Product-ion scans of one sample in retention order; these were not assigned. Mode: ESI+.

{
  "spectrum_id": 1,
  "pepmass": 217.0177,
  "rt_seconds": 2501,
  "MZ": [199.1426, 175.9706, 174.9285, 173.0280, 157.0263, 155.1122, 129.0000, 115.0665, 106.9823, 95.0262],
  "h": [624, 64, 67, 557, 1000, 379, 36, 239, 48, 20]
}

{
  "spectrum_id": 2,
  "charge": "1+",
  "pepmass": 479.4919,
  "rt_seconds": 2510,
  "MZ": [462.4532, 461.5436, 443.5124, 434.3893, 423.4385, 421.4211, 420.4923, 419.4222, 406.4890, 405.4360, 140.0458],
  "h": [146, 365, 39, 177, 22, 33, 31, 53, 35, 173, 1000]
}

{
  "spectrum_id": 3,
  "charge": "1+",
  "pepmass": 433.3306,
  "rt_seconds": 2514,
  "MZ": [415.4362, 307.1982, 293.1456, 289.1249, 275.1104, 166.9780, 148.9589, 141.0538, 127.0254, 99.0310, 85.0645, 83.1092],
  "h": [51, 505, 493, 854, 815, 35, 215, 1000, 826, 298, 659, 25]
}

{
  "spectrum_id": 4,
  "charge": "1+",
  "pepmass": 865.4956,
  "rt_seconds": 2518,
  "MZ": [847.4873, 527.2208, 510.2236, 509.2444, 481.3361, 464.2253, 463.2561],
  "h": [34, 59, 138, 1000, 43, 56, 473]
}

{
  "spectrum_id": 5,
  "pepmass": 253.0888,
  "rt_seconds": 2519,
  "MZ": [236.2058, 235.2627, 217.1994, 211.0602, 197.2044, 196.1910, 195.0331, 193.1027, 189.2345, 177.0927, 175.1537, 153.0217, 135.0755, 111.1386],
  "h": [178, 1000, 189, 672, 75, 192, 965, 360, 72, 95, 88, 66, 71, 109]
}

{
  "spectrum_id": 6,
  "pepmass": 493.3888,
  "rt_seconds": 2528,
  "MZ": [476.4810, 475.5290, 461.4862, 458.6546, 457.4942, 437.2808, 435.3409, 405.3354, 350.1522, 349.2870, 327.3513, 270.3000, 265.1454, 123.1423],
  "h": [152, 1000, 40, 35, 102, 33, 66, 26, 40, 815, 146, 72, 24, 41]
}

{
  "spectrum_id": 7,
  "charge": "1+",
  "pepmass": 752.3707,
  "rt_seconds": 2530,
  "MZ": [735.7435, 734.6589, 733.7204, 716.9191, 704.8726, 694.6362, 693.6058, 691.7494, 667.0670, 654.7658, 653.7632, 643.9820, 441.4055, 184.0569],
  "h": [1000, 873, 539, 242, 185, 285, 223, 224, 573, 611, 181, 268, 240, 814]
}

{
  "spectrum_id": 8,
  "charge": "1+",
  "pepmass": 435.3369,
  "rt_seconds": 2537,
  "MZ": [417.4511, 377.4433, 309.2345, 295.1299, 291.1511, 290.0848, 288.9875, 277.1174, 276.1111, 142.0424, 141.0193, 128.0779, 127.0788, 85.0312],
  "h": [1000, 466, 217, 204, 628, 429, 211, 450, 471, 354, 548, 304, 438, 431]
}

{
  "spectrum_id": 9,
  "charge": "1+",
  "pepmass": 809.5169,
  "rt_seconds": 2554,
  "MZ": [624.5032, 470.9651, 390.9583, 383.0401, 353.0660, 281.8270, 185.0807, 184.0736, 169.9818, 153.9331, 101.0953, 90.9165],
  "h": [112, 61, 61, 62, 68, 86, 83, 1000, 62, 58, 67, 50]
}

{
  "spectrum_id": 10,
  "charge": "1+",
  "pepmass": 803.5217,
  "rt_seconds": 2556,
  "MZ": [803.5208, 465.2414, 385.2738, 367.2717, 339.2900, 311.2375, 293.2267, 269.2275, 213.1655, 184.0736, 155.0110, 135.1183, 121.1015, 95.0851],
  "h": [91, 40, 267, 40, 1000, 209, 139, 56, 58, 420, 92, 44, 41, 52]
}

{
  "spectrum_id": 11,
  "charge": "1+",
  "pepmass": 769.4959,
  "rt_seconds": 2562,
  "MZ": [751.6816, 459.3004, 457.3120, 433.2725, 431.2621, 361.4243, 339.3807, 337.3876, 333.3077, 313.3696, 311.3378],
  "h": [173, 1000, 354, 222, 944, 25, 55, 29, 21, 24, 69]
}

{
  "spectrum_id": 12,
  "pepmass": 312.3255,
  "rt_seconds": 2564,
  "MZ": [295.3494, 294.3032, 276.1830, 270.1919, 269.0971, 268.1985, 253.1997, 252.1943, 237.2324, 214.0915, 197.1286, 123.1286, 112.0237, 111.1233],
  "h": [505, 1000, 286, 126, 132, 245, 92, 312, 149, 90, 102, 111, 98, 163]
}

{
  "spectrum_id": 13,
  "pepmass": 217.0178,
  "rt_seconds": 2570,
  "MZ": [200.1163, 199.2185, 198.1906, 193.9661, 189.2030, 175.0712, 173.0586, 158.0719, 157.0258, 156.1195, 155.1129, 115.0555, 114.0872],
  "h": [82, 232, 108, 36, 31, 85, 168, 205, 1000, 28, 236, 27, 97]
}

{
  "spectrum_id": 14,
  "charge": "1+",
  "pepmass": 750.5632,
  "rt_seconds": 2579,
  "MZ": [732.7600, 691.6518, 690.7528, 609.5464, 496.3751, 478.3597, 184.0100],
  "h": [101, 32, 28, 29, 1000, 490, 448]
}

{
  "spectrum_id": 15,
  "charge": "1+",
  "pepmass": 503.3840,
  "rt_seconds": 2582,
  "MZ": [492.2430, 486.4584, 485.3664, 480.9203, 467.3927, 457.5346, 447.3957, 445.4247, 443.3903, 429.3768, 421.0226, 419.2653, 387.3774, 324.6949],
  "h": [80, 528, 1000, 100, 85, 79, 144, 175, 104, 109, 75, 93, 95, 115]
}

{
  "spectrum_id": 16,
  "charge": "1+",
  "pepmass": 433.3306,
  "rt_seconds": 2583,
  "MZ": [415.3831, 307.1537, 293.1292, 289.0517, 275.0655, 195.0426, 166.9537, 148.9167, 141.0287, 127.0300, 99.0255, 85.0625],
  "h": [46, 339, 318, 863, 1000, 34, 33, 329, 713, 635, 220, 450]
}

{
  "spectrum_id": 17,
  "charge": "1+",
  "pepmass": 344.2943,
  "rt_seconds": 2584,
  "MZ": [334.9247, 330.3756, 329.2909, 327.2401, 326.2795, 297.3101, 285.6916, 284.3022, 270.2523, 263.0622, 256.1114, 240.2102, 182.9601, 166.0818],
  "h": [114, 426, 1000, 340, 451, 138, 57, 163, 76, 62, 65, 114, 70, 93]
}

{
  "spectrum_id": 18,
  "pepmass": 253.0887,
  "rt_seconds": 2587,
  "MZ": [236.2813, 235.2558, 234.1776, 217.1746, 211.0115, 210.1505, 207.1907, 196.1655, 195.0611, 193.0090, 168.9658, 151.0497, 109.0992, 59.0789],
  "h": [115, 1000, 111, 196, 602, 82, 254, 288, 860, 389, 228, 103, 90, 381]
}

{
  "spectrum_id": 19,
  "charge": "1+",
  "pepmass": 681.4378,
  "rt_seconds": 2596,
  "MZ": [664.5206, 663.6859, 625.7645, 623.2932, 607.0909, 604.9744, 557.6474, 535.5236, 532.4620, 527.5345, 516.0339, 381.2484, 177.0499, 171.1182],
  "h": [642, 1000, 214, 560, 222, 164, 156, 168, 262, 158, 174, 193, 177, 198]
}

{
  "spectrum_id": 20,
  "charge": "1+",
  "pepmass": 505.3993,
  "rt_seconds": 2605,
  "MZ": [498.7317, 442.1794, 342.1260, 249.7248, 193.0828, 143.9437, 143.1597, 128.9542, 123.1174, 109.1013],
  "h": [301, 305, 282, 316, 390, 346, 374, 923, 574, 1000]
}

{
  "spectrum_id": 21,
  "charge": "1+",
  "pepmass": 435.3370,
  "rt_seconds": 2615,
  "MZ": [417.4879, 377.4118, 291.2491, 290.1638, 289.2784, 277.1649, 276.1301, 275.1280, 149.0512, 142.1111, 141.0502, 128.0973, 127.0169, 85.0059],
  "h": [1000, 439, 459, 436, 191, 453, 345, 165, 157, 306, 305, 169, 233, 210]
}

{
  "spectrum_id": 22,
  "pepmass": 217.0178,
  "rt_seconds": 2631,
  "MZ": [199.1780, 198.2293, 175.9991, 174.1382, 173.0969, 161.1548, 157.0410, 155.1768, 153.0916, 135.1141, 114.0976, 111.0788, 107.0915, 59.0084],
  "h": [459, 37, 134, 108, 334, 62, 1000, 365, 70, 42, 74, 106, 41, 42]
}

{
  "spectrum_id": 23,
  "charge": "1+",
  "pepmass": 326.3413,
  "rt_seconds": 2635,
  "MZ": [309.3515, 308.3227, 307.3630, 291.0030, 284.3520, 228.2640, 214.1768, 200.2135, 172.1655, 170.0564, 144.1589, 97.0454, 85.0879, 83.0676],
  "h": [1000, 935, 301, 166, 190, 525, 652, 602, 196, 208, 205, 208, 263, 269]
}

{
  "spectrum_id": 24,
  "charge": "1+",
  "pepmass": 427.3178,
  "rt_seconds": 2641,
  "MZ": [410.4047, 409.4018, 371.3765, 369.1732, 367.4204, 324.3698, 315.2465, 297.2544, 287.3013, 269.2148, 203.1856, 185.2108, 128.9753, 111.0223],
  "h": [63, 1000, 56, 45, 54, 44, 107, 54, 191, 614, 49, 113, 156, 75]
}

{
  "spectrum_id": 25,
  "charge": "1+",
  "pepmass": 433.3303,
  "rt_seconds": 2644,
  "MZ": [415.3574, 414.4830, 307.1425, 293.1333, 289.0696, 287.1367, 275.0805, 273.9354, 166.9729, 148.9352, 141.0290, 127.0155, 99.0102, 85.0231],
  "h": [78, 22, 194, 231, 935, 23, 1000, 35, 27, 828, 671, 534, 208, 352]
}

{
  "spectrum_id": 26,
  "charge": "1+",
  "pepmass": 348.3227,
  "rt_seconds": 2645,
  "MZ": [331.2799, 330.3116, 320.3336, 306.3260, 302.1746, 290.2504, 288.2952, 261.2578, 230.1114, 205.1659, 181.0833, 176.1697, 139.1032, 138.0775],
  "h": [160, 1000, 82, 70, 68, 245, 161, 93, 345, 141, 99, 68, 169, 162]
}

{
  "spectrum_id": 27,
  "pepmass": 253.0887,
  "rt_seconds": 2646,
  "MZ": [236.2282, 235.2317, 210.9847, 196.2522, 195.0020, 193.1493, 183.1571, 179.1708, 178.0905, 175.1267, 151.1517, 138.0770, 123.1502, 109.1247],
  "h": [149, 1000, 559, 219, 877, 361, 115, 54, 96, 78, 81, 130, 84, 50]
}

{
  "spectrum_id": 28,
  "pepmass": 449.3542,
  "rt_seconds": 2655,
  "MZ": [431.4283, 391.4583, 309.1604, 308.1617, 307.1640, 291.1573, 290.0714, 166.9137, 148.9532, 142.0291, 141.0950, 99.0907, 86.1193, 85.0269],
  "h": [706, 151, 1000, 868, 271, 301, 240, 124, 120, 301, 434, 142, 117, 293]
}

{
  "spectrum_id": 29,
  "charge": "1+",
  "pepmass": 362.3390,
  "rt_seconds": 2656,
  "MZ": [353.7010, 345.4046, 344.3963, 327.0218, 321.2292, 307.0728, 305.8210, 303.1597, 302.0702, 275.2593, 270.2775, 222.2075, 207.2544, 203.0032],
  "h": [162, 198, 1000, 152, 74, 125, 138, 124, 297, 94, 252, 70, 91, 73]
}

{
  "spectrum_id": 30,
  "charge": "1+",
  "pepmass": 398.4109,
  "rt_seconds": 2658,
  "MZ": [381.3402, 380.4311, 362.3664, 352.3410, 350.4209, 342.2399, 340.3720, 338.2491, 337.3188, 309.2410, 299.0822, 297.3135, 215.1822, 199.1014],
  "h": [235, 1000, 122, 205, 32, 35, 101, 32, 52, 36, 289, 46, 31, 63]
}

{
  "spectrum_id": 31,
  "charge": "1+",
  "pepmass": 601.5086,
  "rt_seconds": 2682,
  "MZ": [584.5980, 583.6364, 582.9637, 565.6957, 564.7264, 369.3406, 315.2917, 314.2739, 313.2763, 271.2150, 270.1963, 269.2236, 204.2533, 203.1562],
  "h": [25, 98, 37, 22, 34, 27, 623, 1000, 547, 53, 51, 39, 28, 53]
}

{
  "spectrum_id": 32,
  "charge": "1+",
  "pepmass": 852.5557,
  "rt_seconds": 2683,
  "MZ": [835.6208, 834.6351, 809.8621, 792.6339, 766.6173, 765.5804, 667.5801, 649.6741, 607.7853, 551.6274, 469.4227, 406.4522, 287.0210, 184.0352],
  "h": [95, 341, 221, 101, 161, 1000, 72, 61, 47, 74, 99, 217, 64, 869]
}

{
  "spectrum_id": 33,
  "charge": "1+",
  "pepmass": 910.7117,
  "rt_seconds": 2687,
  "MZ": [893.6445, 892.7559, 875.7085, 865.0671, 851.5135, 836.6970, 788.9604, 747.4738, 725.9564, 650.6998, 649.5607, 634.3763, 567.4215, 471.4232],
  "h": [373, 1000, 218, 177, 186, 175, 180, 231, 177, 955, 220, 216, 171, 185]
}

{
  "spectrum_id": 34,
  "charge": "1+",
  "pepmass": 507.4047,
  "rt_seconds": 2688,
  "MZ": [490.4383, 489.5296, 488.5481, 471.4431, 451.4128, 450.6855, 449.5391, 448.4336, 447.3888, 419.4778, 409.3187, 328.3804, 253.0690, 224.9882],
  "h": [157, 1000, 125, 66, 83, 32, 116, 49, 187, 36, 76, 39, 40, 38]
}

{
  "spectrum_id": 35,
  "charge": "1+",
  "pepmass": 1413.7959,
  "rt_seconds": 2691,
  "MZ": [1413.7905, 1268.7949, 1267.7917, 1266.8097, 1265.7506, 1250.8217, 1048.8074, 1047.7239, 902.6663, 901.7133, 900.6880, 885.7682, 697.3157, 696.2732],
  "h": [1000, 18, 88, 164, 18, 16, 12, 20, 13, 32, 16, 13, 26, 28]
}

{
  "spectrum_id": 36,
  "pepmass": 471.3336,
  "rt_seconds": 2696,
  "MZ": [453.4616, 452.5415, 331.2177, 330.1891, 329.1880, 170.9322],
  "h": [86, 42, 155, 1000, 546, 46]
}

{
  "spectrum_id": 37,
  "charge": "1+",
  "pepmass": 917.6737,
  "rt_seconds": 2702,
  "MZ": [471.3633, 470.3809, 469.3803],
  "h": [559, 1000, 570]
}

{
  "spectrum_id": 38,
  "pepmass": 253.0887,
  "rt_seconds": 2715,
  "MZ": [235.1299, 234.1963, 217.1937, 211.0947, 207.2121, 196.2253, 195.0023, 193.0893, 178.1652, 177.0430, 169.0269, 150.9223, 69.0602, 59.0773],
  "h": [1000, 101, 107, 445, 73, 153, 927, 359, 53, 52, 159, 53, 50, 444]
}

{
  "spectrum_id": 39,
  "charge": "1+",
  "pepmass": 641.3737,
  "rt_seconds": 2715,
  "MZ": [528.1672, 517.4223, 495.4417, 448.3210, 418.4989, 413.2110, 366.8816, 283.2666, 258.1628, 211.2061, 165.0583, 146.9820, 96.0129, 90.9904],
  "h": [33, 295, 443, 27, 27, 39, 29, 41, 28, 61, 26, 1000, 25, 26]
}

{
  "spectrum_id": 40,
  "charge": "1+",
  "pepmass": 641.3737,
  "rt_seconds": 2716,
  "MZ": [624.6658, 623.6933, 623.0116, 583.6132, 581.4822, 517.5105, 495.5197, 469.4874, 195.0047],
  "h": [99, 113, 32, 44, 29, 1000, 131, 55, 52]
}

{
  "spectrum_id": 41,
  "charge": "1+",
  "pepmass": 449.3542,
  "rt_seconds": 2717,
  "MZ": [407.4254, 404.2555, 391.3926, 390.3498, 383.3701, 329.8705, 314.3896, 151.1474, 151.0275, 150.0266, 149.0232, 123.1165, 109.1008, 95.0854],
  "h": [712, 343, 436, 331, 373, 318, 357, 488, 378, 996, 1000, 383, 552, 433]
}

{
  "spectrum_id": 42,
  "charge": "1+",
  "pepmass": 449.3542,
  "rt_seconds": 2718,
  "MZ": [431.5133, 391.4312, 309.1856, 308.2088, 307.0718, 291.1811, 290.1554, 289.1152, 143.1283, 142.0603, 141.0925, 99.0843, 86.0638, 85.0459],
  "h": [718, 265, 639, 643, 207, 708, 746, 285, 243, 818, 1000, 432, 200, 500]
}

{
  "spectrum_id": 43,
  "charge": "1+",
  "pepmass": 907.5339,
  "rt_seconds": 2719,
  "MZ": [665.6001, 647.5645, 625.6025, 282.9887],
  "h": [40, 1000, 114, 270]
}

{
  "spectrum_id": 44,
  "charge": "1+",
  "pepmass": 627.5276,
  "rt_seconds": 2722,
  "MZ": [610.4115, 609.4691, 584.9070, 569.4492, 568.6707, 567.4194, 469.4859, 341.2888, 340.2944, 339.2926, 315.0958, 314.3065, 269.2617, 203.2354],
  "h": [83, 235, 70, 74, 71, 100, 107, 759, 1000, 565, 63, 209, 75, 98]
}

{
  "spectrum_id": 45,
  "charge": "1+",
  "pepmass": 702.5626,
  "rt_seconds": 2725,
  "MZ": [684.6591, 683.6785, 643.5385, 642.5349, 641.6692, 518.5355, 184.9974, 184.0249],
  "h": [86, 35, 70, 142, 21, 25, 119, 1000]
}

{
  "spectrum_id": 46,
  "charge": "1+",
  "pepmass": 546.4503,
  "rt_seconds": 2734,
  "MZ": [537.9969, 529.5378, 528.5577, 527.5781, 511.2491, 486.5864, 447.3600, 346.2569, 345.3482],
  "h": [22, 299, 175, 43, 55, 27, 1000, 30, 22]
}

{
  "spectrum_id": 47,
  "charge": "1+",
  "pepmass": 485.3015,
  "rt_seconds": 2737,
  "MZ": [485.2979, 467.4241, 466.4944, 466.4173, 416.1333, 359.9081, 285.7921, 171.1767, 154.0501, 109.1144, 109.1019, 101.0854, 97.1113],
  "h": [1000, 764, 427, 445, 460, 365, 399, 416, 398, 362, 681, 376, 342]
}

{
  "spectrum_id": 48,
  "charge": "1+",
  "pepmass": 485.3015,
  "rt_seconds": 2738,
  "MZ": [468.4195, 467.5473, 466.5485, 450.2643, 449.4121, 441.7856, 439.5339, 427.4753, 425.4092, 424.5205, 401.4412, 367.3455, 191.2143, 149.0956],
  "h": [414, 1000, 645, 107, 120, 82, 122, 89, 257, 94, 109, 76, 96, 160]
}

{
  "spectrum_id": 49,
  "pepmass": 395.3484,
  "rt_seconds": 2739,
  "MZ": [378.3786, 377.4389, 349.4078, 297.2892, 251.2766, 235.2841, 191.2327, 151.1401, 149.0868, 123.0875, 111.1161, 109.1273, 97.0354, 95.1198],
  "h": [114, 1000, 61, 48, 58, 50, 91, 51, 63, 140, 92, 95, 86, 62]
}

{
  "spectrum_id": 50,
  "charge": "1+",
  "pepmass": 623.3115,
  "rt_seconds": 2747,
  "MZ": [606.3343, 605.6899, 604.6268, 587.6084, 567.4625, 566.3286, 565.5443, 564.4509, 563.4355, 549.5324, 322.0217, 313.2093, 267.2484, 249.2887],
  "h": [1000, 583, 208, 38, 133, 33, 57, 45, 77, 39, 669, 81, 985, 96]
}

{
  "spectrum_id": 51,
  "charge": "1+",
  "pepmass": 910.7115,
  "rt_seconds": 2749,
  "MZ": [892.7461, 871.0162, 813.5453, 791.6533, 723.9725, 664.4618, 650.6335, 649.7542, 648.6833, 628.7157, 625.9073, 524.4533, 283.9277, 283.1127],
  "h": [194, 106, 88, 158, 135, 100, 1000, 742, 757, 217, 108, 93, 81, 254]
}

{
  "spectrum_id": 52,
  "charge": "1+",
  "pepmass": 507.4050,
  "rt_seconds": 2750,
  "MZ": [490.4552, 489.5390, 465.4303, 463.6530, 451.2799, 448.8524, 385.3820, 351.4312, 321.3231, 293.3092, 253.1061, 243.1176, 225.0931, 151.1645],
  "h": [95, 1000, 42, 36, 28, 60, 30, 45, 28, 36, 54, 34, 35, 45]
}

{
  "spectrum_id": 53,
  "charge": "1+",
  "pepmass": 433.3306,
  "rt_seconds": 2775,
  "MZ": [416.4080, 415.4021, 397.4465, 320.9895, 313.3305, 307.1656, 293.1611, 289.0914, 275.0518, 148.9500, 141.0095, 127.0281, 99.0945, 85.0266],
  "h": [99, 519, 74, 90, 63, 229, 318, 823, 792, 1000, 628, 438, 153, 362]
}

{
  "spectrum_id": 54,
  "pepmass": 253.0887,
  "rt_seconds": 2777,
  "MZ": [236.2434, 235.2050, 211.0670, 197.1902, 194.9997, 194.2046, 193.1720, 177.1109, 175.1183, 168.9958, 165.1984, 152.1615, 123.1170, 59.0524],
  "h": [93, 666, 260, 63, 1000, 56, 248, 57, 62, 96, 67, 48, 51, 489]
}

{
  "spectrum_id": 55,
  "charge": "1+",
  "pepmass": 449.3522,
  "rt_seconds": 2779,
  "MZ": [431.3786, 309.2393, 308.2188, 291.1069, 290.0597, 288.9952, 151.0591, 143.0586, 142.0484, 141.0505, 100.0423, 99.0221, 86.0905, 85.0283],
  "h": [290, 343, 267, 981, 932, 445, 78, 152, 772, 1000, 185, 425, 194, 450]
}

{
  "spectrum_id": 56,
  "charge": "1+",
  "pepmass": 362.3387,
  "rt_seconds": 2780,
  "MZ": [346.2060, 345.2330, 344.1252, 334.3965, 320.1405, 304.2699, 303.3647, 302.3344, 301.3248, 266.2767, 264.3196, 152.1512, 133.0926, 118.9919],
  "h": [456, 786, 1000, 285, 153, 167, 217, 191, 288, 149, 413, 175, 157, 217]
}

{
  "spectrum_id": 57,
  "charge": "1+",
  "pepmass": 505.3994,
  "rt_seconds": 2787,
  "MZ": [496.7739, 488.4387, 487.6521, 486.8918, 473.4709, 471.5591, 447.3543, 445.5088, 429.4397, 378.6523, 373.3621, 265.1676, 179.2025, 153.0746],
  "h": [403, 230, 1000, 384, 109, 234, 198, 323, 113, 109, 157, 257, 198, 154]
}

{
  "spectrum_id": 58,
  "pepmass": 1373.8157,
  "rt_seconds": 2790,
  "MZ": [1355.9441, 1355.2308, 1329.9910, 1316.1172, 1313.5725, 1229.8979, 1216.0188, 1211.5651, 1179.7393, 1082.3989, 1070.5797, 886.1553, 733.1891, 349.3113],
  "h": [1000, 260, 238, 589, 212, 208, 503, 438, 286, 208, 496, 232, 208, 204]
}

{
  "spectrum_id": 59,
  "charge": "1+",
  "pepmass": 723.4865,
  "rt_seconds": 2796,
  "MZ": [664.4675, 540.4749, 518.4929, 500.4825, 146.9820],
  "h": [251, 1000, 27, 37, 138]
}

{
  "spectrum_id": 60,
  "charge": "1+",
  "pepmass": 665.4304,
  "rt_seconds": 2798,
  "MZ": [647.4229, 591.3602, 553.3073, 541.4766, 540.4748, 535.2971, 497.2452, 495.2676, 479.2352, 441.1824, 439.2018, 423.1748, 149.0598, 146.9822],
  "h": [1000, 735, 80, 165, 85, 647, 423, 75, 489, 85, 123, 133, 107, 113]
}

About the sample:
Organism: Homo sapiens
Mass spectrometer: LTQ Orbitrap Velos
Preparation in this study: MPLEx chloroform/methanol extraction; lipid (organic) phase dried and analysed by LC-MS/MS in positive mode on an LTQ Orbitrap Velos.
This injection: treatment: MERS-CoV delta4b mutant infection; time: 0 hours; method: lipidomics, positive mode; material: Calu-3 2B4 cells
Dataset: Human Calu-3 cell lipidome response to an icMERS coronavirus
